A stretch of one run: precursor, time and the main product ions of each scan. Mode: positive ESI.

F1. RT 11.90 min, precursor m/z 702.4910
Product m/z | 117.094 | 157.121 | 158.969 | 175.136 | 226.953 | 389.254 | 409.266 | 447.295 | 467.308 | 482.312 | 490.311 | 555.368 | 681.946 | 698.959 | 699.469 | 699.975 | 700.219 | 700.464
rel. int. | 25 | 26 | 31 | 42 | 100 | 27 | 28 | 29 | 27 | 29 | 34 | 26 | 30 | 41 | 32 | 43 | 28 | 30

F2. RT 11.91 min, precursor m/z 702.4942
Product m/z | 117.094 | 133.090 | 175.135 | 226.954 | 233.175 | 305.168 | 409.270 | 438.291 | 525.352 | 621.406 | 679.458 | 681.709 | 681.961 | 682.457 | 698.953 | 699.457 | 699.964 | 700.471
rel. int. | 26 | 26 | 30 | 100 | 28 | 23 | 19 | 19 | 19 | 18 | 22 | 23 | 22 | 22 | 36 | 33 | 21 | 24

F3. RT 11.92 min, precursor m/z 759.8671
Product m/z | 117.093 | 389.254 | 431.281 | 433.277 | 438.290 | 460.305 | 467.311 | 489.317 | 496.331 | 505.332 | 518.343 | 547.370 | 679.459 | 723.488 | 740.174 | 740.503 | 756.494 | 759.856
rel. int. | 5 | 3 | 5 | 4 | 6 | 5 | 4 | 3 | 6 | 4 | 4 | 4 | 4 | 4 | 5 | 6 | 4 | 100

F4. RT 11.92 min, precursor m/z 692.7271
Product m/z | 175.135 | 226.952 | 233.178 | 446.283 | 447.288 | 468.299 | 490.305 | 497.321 | 512.327 | 525.354 | 541.356 | 554.371 | 570.367 | 679.457 | 681.451 | 689.213 | 689.452 | 689.715
rel. int. | 55 | 54 | 44 | 69 | 52 | 55 | 51 | 47 | 48 | 48 | 55 | 48 | 57 | 52 | 45 | 48 | 100 | 53

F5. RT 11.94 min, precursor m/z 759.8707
Product m/z | 99.085 | 117.094 | 373.236 | 375.233 | 380.250 | 402.262 | 409.266 | 431.278 | 438.287 | 447.297 | 460.304 | 467.308 | 489.320 | 496.330 | 518.343 | 723.484 | 737.505 | 740.505
rel. int. | 62 | 85 | 53 | 51 | 52 | 78 | 60 | 63 | 83 | 53 | 100 | 72 | 56 | 72 | 87 | 62 | 72 | 57

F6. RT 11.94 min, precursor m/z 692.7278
Product m/z | 117.094 | 133.090 | 175.134 | 226.955 | 405.245 | 417.263 | 425.274 | 446.283 | 453.289 | 496.327 | 497.320 | 505.329 | 511.334 | 577.376 | 584.385 | 620.417 | 689.456 | 690.442
rel. int. | 69 | 59 | 59 | 77 | 54 | 59 | 69 | 73 | 55 | 78 | 60 | 60 | 77 | 61 | 58 | 55 | 100 | 61

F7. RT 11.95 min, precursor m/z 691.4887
Product m/z | 117.094 | 175.134 | 216.926 | 226.952 | 410.257 | 417.268 | 439.284 | 496.327 | 504.332 | 512.326 | 520.335 | 525.353 | 526.339 | 577.372 | 598.399 | 621.411 | 688.958 | 689.437
rel. int. | 67 | 42 | 38 | 100 | 45 | 48 | 45 | 53 | 56 | 41 | 43 | 43 | 42 | 40 | 39 | 45 | 78 | 71

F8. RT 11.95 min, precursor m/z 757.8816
Product m/z | 117.095 | 157.127 | 175.136 | 186.127 | 373.239 | 380.250 | 409.269 | 431.281 | 438.287 | 447.292 | 460.306 | 467.311 | 489.322 | 496.329 | 505.338 | 547.363 | 621.419 | 679.463
rel. int. | 74 | 65 | 75 | 62 | 71 | 95 | 84 | 86 | 99 | 89 | 79 | 100 | 71 | 92 | 67 | 80 | 65 | 62

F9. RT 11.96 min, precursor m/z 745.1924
Product m/z | 117.094 | 380.250 | 409.267 | 438.289 | 447.292 | 467.311 | 467.812 | 496.328 | 505.335 | 525.354 | 621.418 | 679.460 | 725.497 | 725.831 | 726.168 | 726.499 | 726.837 | 737.499
rel. int. | 16 | 15 | 21 | 22 | 24 | 20 | 16 | 23 | 15 | 18 | 15 | 16 | 100 | 93 | 58 | 34 | 16 | 16

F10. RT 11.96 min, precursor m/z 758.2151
Product m/z | 117.094 | 175.137 | 402.260 | 431.280 | 438.285 | 447.296 | 460.303 | 467.310 | 489.323 | 496.328 | 496.833 | 505.330 | 518.347 | 525.353 | 547.366 | 679.458 | 723.486 | 737.502
rel. int. | 100 | 73 | 60 | 67 | 77 | 73 | 93 | 70 | 84 | 81 | 66 | 74 | 76 | 63 | 72 | 81 | 84 | 67

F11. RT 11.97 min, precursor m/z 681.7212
Product m/z | 133.088 | 417.265 | 424.275 | 446.288 | 461.289 | 468.298 | 475.307 | 504.330 | 519.339 | 526.333 | 555.365 | 584.383 | 613.411 | 667.438 | 678.203 | 678.453 | 678.956 | 679.452
rel. int. | 72 | 59 | 51 | 72 | 61 | 56 | 69 | 59 | 51 | 47 | 46 | 62 | 53 | 57 | 100 | 93 | 69 | 94

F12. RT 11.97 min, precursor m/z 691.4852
Product m/z | 117.095 | 133.090 | 175.134 | 216.928 | 226.951 | 233.178 | 410.259 | 453.291 | 467.306 | 467.812 | 505.333 | 554.369 | 563.365 | 583.393 | 592.384 | 670.947 | 679.459 | 689.454
rel. int. | 56 | 66 | 71 | 56 | 100 | 45 | 45 | 71 | 64 | 74 | 44 | 59 | 46 | 53 | 52 | 46 | 50 | 73

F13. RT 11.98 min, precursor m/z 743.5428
Product m/z | 380.248 | 409.267 | 438.288 | 447.292 | 467.309 | 496.333 | 525.350 | 563.377 | 621.419 | 679.460 | 725.498 | 725.835 | 726.169 | 737.503 | 740.178 | 740.510 | 740.842 | 741.177
rel. int. | 28 | 30 | 38 | 36 | 34 | 29 | 27 | 26 | 25 | 27 | 90 | 74 | 43 | 36 | 52 | 100 | 51 | 31

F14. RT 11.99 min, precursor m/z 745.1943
Product m/z | 117.094 | 380.249 | 409.269 | 438.289 | 447.293 | 467.310 | 467.813 | 496.332 | 505.334 | 525.351 | 554.370 | 563.376 | 621.417 | 679.460 | 725.497 | 725.832 | 726.169 | 737.497
rel. int. | 31 | 32 | 54 | 52 | 44 | 65 | 31 | 46 | 43 | 38 | 36 | 30 | 32 | 34 | 80 | 100 | 66 | 43

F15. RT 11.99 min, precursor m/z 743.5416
Product m/z | 117.094 | 389.252 | 409.267 | 438.290 | 447.292 | 467.309 | 496.329 | 505.334 | 525.352 | 554.369 | 679.463 | 725.494 | 725.831 | 726.168 | 737.499 | 740.174 | 740.502 | 740.845
rel. int. | 42 | 32 | 39 | 39 | 45 | 48 | 54 | 48 | 40 | 30 | 46 | 86 | 69 | 46 | 38 | 54 | 100 | 45

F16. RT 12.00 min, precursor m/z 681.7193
Product m/z | 117.094 | 133.089 | 175.135 | 226.953 | 410.255 | 424.276 | 454.288 | 461.288 | 468.296 | 490.315 | 504.321 | 526.343 | 533.354 | 540.357 | 584.387 | 678.209 | 678.456 | 679.459
rel. int. | 91 | 69 | 89 | 78 | 94 | 66 | 62 | 68 | 87 | 92 | 67 | 91 | 73 | 75 | 71 | 63 | 62 | 100

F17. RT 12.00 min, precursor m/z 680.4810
Product m/z | 117.095 | 175.136 | 439.277 | 446.285 | 461.294 | 475.306 | 504.321 | 519.333 | 548.362 | 569.380 | 570.374 | 677.214 | 677.409 | 677.461 | 677.952 | 678.201 | 678.414 | 678.452
rel. int. | 28 | 35 | 29 | 33 | 39 | 29 | 28 | 30 | 33 | 32 | 36 | 44 | 100 | 79 | 41 | 49 | 35 | 38

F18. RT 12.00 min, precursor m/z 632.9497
Product m/z | 158.966 | 226.952 | 380.241 | 409.266 | 409.771 | 432.267 | 438.289 | 447.295 | 461.299 | 467.305 | 467.816 | 489.316 | 490.312 | 496.329 | 496.831 | 525.347 | 577.374 | 631.402
rel. int. | 39 | 100 | 23 | 33 | 25 | 23 | 42 | 33 | 37 | 35 | 28 | 25 | 35 | 32 | 25 | 29 | 40 | 75

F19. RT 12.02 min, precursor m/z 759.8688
Product m/z | 117.095 | 389.250 | 402.259 | 409.269 | 431.279 | 433.277 | 438.286 | 447.295 | 460.303 | 467.311 | 489.323 | 496.330 | 505.331 | 518.341 | 525.353 | 576.384 | 679.455 | 737.499
rel. int. | 70 | 64 | 77 | 66 | 95 | 64 | 100 | 93 | 89 | 75 | 93 | 71 | 68 | 76 | 70 | 85 | 67 | 69

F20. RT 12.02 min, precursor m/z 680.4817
Product m/z | 117.095 | 157.125 | 175.136 | 388.244 | 417.264 | 424.269 | 438.292 | 439.281 | 482.315 | 511.338 | 555.361 | 659.947 | 677.216 | 677.406 | 677.718 | 678.199 | 678.408 | 678.458
rel. int. | 29 | 36 | 35 | 29 | 32 | 35 | 30 | 33 | 31 | 38 | 33 | 36 | 43 | 100 | 33 | 32 | 45 | 40

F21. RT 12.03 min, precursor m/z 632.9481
Product m/z | 158.967 | 226.953 | 402.264 | 403.252 | 409.266 | 431.276 | 435.253 | 447.294 | 461.289 | 467.311 | 496.330 | 496.828 | 497.325 | 519.832 | 525.357 | 554.376 | 577.379 | 631.404
rel. int. | 59 | 100 | 18 | 21 | 29 | 23 | 19 | 23 | 20 | 44 | 27 | 19 | 19 | 18 | 35 | 28 | 19 | 39

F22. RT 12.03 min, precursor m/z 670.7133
Product m/z | 99.084 | 117.094 | 226.952 | 388.242 | 395.249 | 417.258 | 439.279 | 446.288 | 453.297 | 468.295 | 482.321 | 504.322 | 533.342 | 555.367 | 656.443 | 667.199 | 667.444 | 667.703
rel. int. | 33 | 35 | 45 | 43 | 40 | 55 | 35 | 43 | 41 | 50 | 35 | 42 | 47 | 33 | 45 | 100 | 93 | 55

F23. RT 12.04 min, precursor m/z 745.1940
Product m/z | 117.094 | 175.135 | 380.246 | 389.251 | 409.267 | 438.288 | 438.790 | 447.292 | 467.307 | 467.811 | 496.329 | 505.333 | 525.351 | 554.371 | 563.375 | 621.416 | 679.457 | 737.498
rel. int. | 65 | 46 | 65 | 54 | 96 | 96 | 50 | 76 | 93 | 51 | 100 | 76 | 77 | 60 | 63 | 60 | 86 | 78

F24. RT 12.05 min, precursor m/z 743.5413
Product m/z | 117.094 | 175.134 | 389.250 | 409.266 | 438.287 | 447.293 | 467.307 | 467.809 | 496.328 | 496.831 | 505.333 | 525.349 | 554.369 | 563.373 | 621.417 | 679.459 | 737.499 | 740.500
rel. int. | 62 | 60 | 63 | 72 | 100 | 73 | 90 | 51 | 76 | 51 | 65 | 62 | 60 | 63 | 53 | 82 | 78 | 53

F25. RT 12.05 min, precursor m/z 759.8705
Product m/z | 117.094 | 175.135 | 389.250 | 402.260 | 409.268 | 431.279 | 433.275 | 438.285 | 447.293 | 460.300 | 467.308 | 489.320 | 496.330 | 518.342 | 525.349 | 679.460 | 723.483 | 737.502
rel. int. | 68 | 63 | 58 | 86 | 67 | 94 | 60 | 90 | 61 | 86 | 89 | 100 | 91 | 74 | 69 | 63 | 61 | 70

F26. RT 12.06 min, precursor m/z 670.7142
Product m/z | 381.231 | 395.255 | 424.272 | 432.271 | 446.287 | 468.299 | 475.303 | 482.310 | 505.326 | 511.336 | 526.340 | 533.350 | 555.862 | 577.369 | 591.393 | 613.408 | 651.427 | 667.438
rel. int. | 69 | 55 | 60 | 57 | 59 | 80 | 56 | 68 | 63 | 60 | 63 | 56 | 61 | 65 | 61 | 55 | 59 | 100

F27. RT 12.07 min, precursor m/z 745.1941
Product m/z | 117.095 | 380.246 | 389.251 | 409.267 | 438.287 | 438.790 | 447.292 | 467.308 | 467.809 | 496.329 | 496.830 | 505.333 | 525.349 | 554.372 | 563.375 | 621.417 | 679.459 | 737.501
rel. int. | 51 | 57 | 53 | 75 | 100 | 46 | 69 | 95 | 52 | 88 | 49 | 60 | 74 | 62 | 59 | 54 | 61 | 79

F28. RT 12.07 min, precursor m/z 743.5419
Product m/z | 117.095 | 175.135 | 186.127 | 389.251 | 409.269 | 438.289 | 447.292 | 467.310 | 467.811 | 496.329 | 505.333 | 525.350 | 554.370 | 563.376 | 621.416 | 679.458 | 737.500 | 740.497
rel. int. | 71 | 58 | 48 | 66 | 79 | 92 | 90 | 100 | 52 | 94 | 78 | 73 | 55 | 59 | 70 | 94 | 90 | 49

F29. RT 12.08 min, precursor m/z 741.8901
Product m/z | 117.094 | 175.136 | 380.246 | 389.250 | 409.267 | 438.288 | 438.789 | 447.293 | 467.310 | 467.811 | 496.329 | 505.333 | 525.351 | 554.373 | 563.375 | 621.415 | 679.458 | 737.499
rel. int. | 59 | 39 | 61 | 55 | 81 | 97 | 42 | 70 | 100 | 39 | 73 | 55 | 56 | 50 | 55 | 49 | 59 | 69

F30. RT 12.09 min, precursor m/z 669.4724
Product m/z | 117.094 | 226.953 | 432.268 | 439.277 | 497.325 | 504.328 | 511.334 | 511.830 | 533.346 | 548.354 | 555.363 | 665.952 | 666.205 | 666.455 | 666.707 | 666.959 | 667.201 | 667.438
rel. int. | 20 | 26 | 20 | 16 | 20 | 25 | 19 | 17 | 21 | 17 | 21 | 53 | 89 | 100 | 51 | 31 | 29 | 31

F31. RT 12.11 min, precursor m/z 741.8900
Product m/z | 117.094 | 380.246 | 389.252 | 409.269 | 438.290 | 438.792 | 447.294 | 467.310 | 467.811 | 496.330 | 505.336 | 525.352 | 554.373 | 563.375 | 583.393 | 621.420 | 679.459 | 737.501
rel. int. | 51 | 62 | 58 | 98 | 100 | 43 | 81 | 97 | 43 | 98 | 66 | 81 | 64 | 57 | 51 | 62 | 80 | 76

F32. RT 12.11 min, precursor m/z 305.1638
Product m/z | 91.057 | 212.244 | 303.139 | 305.160
rel. int. | 10 | 7 | 11 | 100

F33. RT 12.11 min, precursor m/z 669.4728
Product m/z | 87.048 | 99.083 | 117.094 | 226.953 | 417.264 | 439.280 | 446.285 | 461.290 | 467.307 | 475.303 | 497.327 | 665.954 | 666.206 | 666.460 | 666.709 | 666.958 | 667.207 | 667.443
rel. int. | 16 | 20 | 15 | 31 | 19 | 20 | 14 | 14 | 16 | 19 | 22 | 39 | 80 | 100 | 40 | 23 | 15 | 24

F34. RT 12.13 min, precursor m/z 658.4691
Product m/z | 117.094 | 216.925 | 226.955 | 313.201 | 389.253 | 453.299 | 467.309 | 468.303 | 475.302 | 504.328 | 525.351 | 540.362 | 562.375 | 655.942 | 656.190 | 656.447 | 656.686 | 656.934
rel. int. | 34 | 46 | 65 | 37 | 31 | 49 | 38 | 37 | 41 | 32 | 30 | 33 | 44 | 64 | 100 | 58 | 41 | 30

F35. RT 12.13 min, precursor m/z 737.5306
Product m/z | 115.079 | 117.094 | 157.126 | 175.135 | 186.127 | 233.177 | 380.249 | 389.252 | 409.269 | 438.288 | 447.292 | 467.310 | 496.333 | 505.336 | 525.354 | 563.377 | 621.418 | 679.456
rel. int. | 32 | 100 | 44 | 72 | 50 | 55 | 33 | 54 | 48 | 72 | 94 | 68 | 64 | 68 | 47 | 59 | 66 | 61

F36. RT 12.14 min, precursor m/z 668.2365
Product m/z | 117.092 | 175.136 | 226.954 | 409.267 | 417.265 | 467.305 | 468.299 | 496.328 | 504.325 | 525.351 | 525.856 | 526.344 | 554.379 | 621.402 | 665.958 | 666.210 | 666.456 | 666.707
rel. int. | 32 | 21 | 38 | 25 | 23 | 28 | 20 | 24 | 19 | 33 | 19 | 20 | 20 | 21 | 88 | 97 | 100 | 57

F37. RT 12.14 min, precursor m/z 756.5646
Product m/z | 117.094 | 175.135 | 380.249 | 389.251 | 402.260 | 409.268 | 431.282 | 433.278 | 438.290 | 447.294 | 460.304 | 467.308 | 489.320 | 496.330 | 518.346 | 679.459 | 723.483 | 737.500
rel. int. | 92 | 75 | 66 | 70 | 63 | 100 | 89 | 74 | 94 | 66 | 81 | 82 | 97 | 68 | 66 | 65 | 63 | 74

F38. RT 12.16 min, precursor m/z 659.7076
Product m/z | 115.078 | 117.094 | 226.955 | 395.247 | 409.270 | 431.287 | 438.285 | 446.287 | 453.298 | 467.305 | 475.311 | 482.313 | 526.337 | 533.348 | 540.359 | 554.368 | 569.371 | 656.438
rel. int. | 50 | 100 | 82 | 54 | 57 | 68 | 85 | 92 | 59 | 53 | 58 | 62 | 52 | 68 | 54 | 52 | 55 | 59

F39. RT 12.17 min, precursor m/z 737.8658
Product m/z | 117.094 | 157.124 | 175.135 | 186.127 | 233.178 | 380.247 | 389.252 | 409.268 | 438.289 | 447.293 | 467.311 | 496.329 | 505.335 | 525.353 | 554.372 | 563.376 | 621.419 | 679.460
rel. int. | 88 | 36 | 75 | 46 | 45 | 53 | 65 | 71 | 80 | 100 | 89 | 73 | 85 | 52 | 43 | 65 | 70 | 65

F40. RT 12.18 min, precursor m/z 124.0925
Product m/z | 62.934 | 66.037 | 83.065 | 105.048 | 106.066 | 107.064 | 121.089 | 122.100 | 124.090
rel. int. | 5 | 5 | 23 | 6 | 5 | 12 | 8 | 19 | 100

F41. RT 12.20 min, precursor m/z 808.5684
Product m/z | 99.086 | 115.078 | 117.094 | 157.126 | 175.136 | 417.268 | 438.288 | 447.297 | 475.309 | 496.331 | 504.331 | 525.351 | 533.347 | 554.368 | 562.372 | 591.389 | 679.456 | 759.855
rel. int. | 64 | 59 | 100 | 65 | 76 | 67 | 61 | 61 | 93 | 79 | 86 | 58 | 57 | 58 | 61 | 65 | 59 | 65

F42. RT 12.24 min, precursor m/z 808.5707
Product m/z | 99.085 | 117.094 | 133.088 | 157.125 | 175.136 | 226.953 | 233.178 | 405.242 | 447.293 | 460.315 | 475.312 | 521.330 | 554.372 | 621.418 | 641.442 | 679.452 | 795.543 | 796.550
rel. int. | 52 | 100 | 53 | 74 | 54 | 56 | 48 | 59 | 53 | 46 | 67 | 54 | 46 | 49 | 44 | 48 | 61 | 55

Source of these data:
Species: Mus musculus
Acquired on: impact
Health: healthy
Material: feces
Infection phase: post
Latitude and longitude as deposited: 32.84 N, 117.26 W
Time: day 90 post-infection
Method: LC-MS C18 positive ESI, maXis Impact
Treatment: uninfected control
Extract: 50% methanol
Repository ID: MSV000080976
